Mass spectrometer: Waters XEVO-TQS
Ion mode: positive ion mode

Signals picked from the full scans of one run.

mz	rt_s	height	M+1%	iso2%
162.888	981	8.3e6	-	-
705.592	981	8.0e6	-	-
395.458	981	8.0e6	-	-
394.882	982	9.5e6	-	-
106.852	982	8.7e6	-	-
225.261	982	8.6e6	-	-
114.025	983	1.8e7	-	-
71.372	983	1.1e7	-	-
118.252	983	1.0e7	-	-
779.344	983	9.7e6	-	-
225.005	983	8.1e6	-	-
157.893	984	2.0e7	-	-
282.380	984	1.1e7	-	-
79.569	984	9.4e6	-	-
179.090	984	8.8e6	-	-
282.444	984	8.8e6	-	-
82.708	986	1.0e7	-	-
705.400	986	9.3e6	-	-
179.154	986	9.2e6	-	-
84.629	986	7.9e6	-	-
108.069	986	7.7e6	-	-
165.578	987	8.2e6	-	-
122.286	988	1.8e7	-	-
166.090	988	1.6e7	-	-
107.236	988	1.1e7	-	-
95.324	988	1.1e7	-	-
118.124	988	9.6e6	-	-
179.026	988	9.3e6	-	-
181.908	988	8.9e6	-	-
80.914	988	8.3e6	-	-
106.084	988	8.0e6	-	-
70.027	988	7.8e6	-	-
113.897	989	1.5e7	-	-
179.858	989	1.4e7	-	-
121.262	989	1.1e7	-	-
121.582	989	1.1e7	-	-
121.326	989	1.0e7	-	-
282.252	989	9.1e6	-	-
163.080	989	8.7e6	-	-
281.995	989	8.0e6	-	-
117.739	989	7.9e6	-	-
194.395	990	1.2e7	-	-
542.270	990	9.0e6	-	-
101.216	991	1.2e7	-	-
113.641	991	1.1e7	-	-
100.768	991	1.0e7	-	-
137.080	991	1.0e7	-	-
178.898	991	8.3e6	-	-
108.005	991	8.1e6	-	-
394.818	991	7.7e6	-	-
158.213	992	1.9e7	-	-
705.528	992	9.3e6	-	-
182.228	993	9.9e6	-	-
395.394	993	8.6e6	-	-
179.282	993	8.3e6	-	-
181.844	993	7.8e6	-	-
193.819	994	9.7e6	-	-
150.656	994	8.6e6	-	-
80.722	994	8.6e6	-	-
174.287	994	7.8e6	-	-
96.669	995	9.8e6	-	-
279.562	995	9.4e6	-	-
147.390	995	8.8e6	-	-
137.144	995	8.3e6	-	-
101.344	995	8.1e6	-	-
195.420	995	8.1e6	-	-
108.069	996	8.6e6	-	-
205.666	997	1.1e7	-	-
82.772	997	1.0e7	-	-
109.094	997	9.8e6	-	-
84.693	997	9.8e6	-	-
779.472	997	7.4e6	-	-
107.172	998	1.1e7	-	-
99.487	1000	1.9e7	-	-
778.960	1000	9.8e6	-	-
705.592	1000	8.7e6	-	-
163.272	1000	8.7e6	-	-
779.024	1000	8.4e6	-	-
97.374	1000	8.3e6	-	-
225.005	1001	1.0e7	-	-
85.333	1001	8.8e6	-	-
81.107	1001	8.4e6	-	-
177.361	1001	8.0e6	-	-
129.651	1002	1.1e7	-	-
778.896	1002	9.7e6	-	-
106.788	1002	8.4e6	-	-
165.770	1003	1.4e7	-	-
182.036	1003	1.1e7	-	-
100.704	1003	9.0e6	-	-
179.922	1004	1.6e7	-	-
180.435	1004	1.3e7	-	-
106.980	1004	1.2e7	-	-
194.843	1004	1.1e7	-	-
390.976	1004	8.9e6	-	-
163.080	1004	8.4e6	-	-
158.341	1005	1.8e7	-	-
586.639	1005	9.6e6	-	-
179.794	1006	1.3e7	-	-
779.408	1006	8.7e6	-	-
94.684	1007	1.2e7	-	-
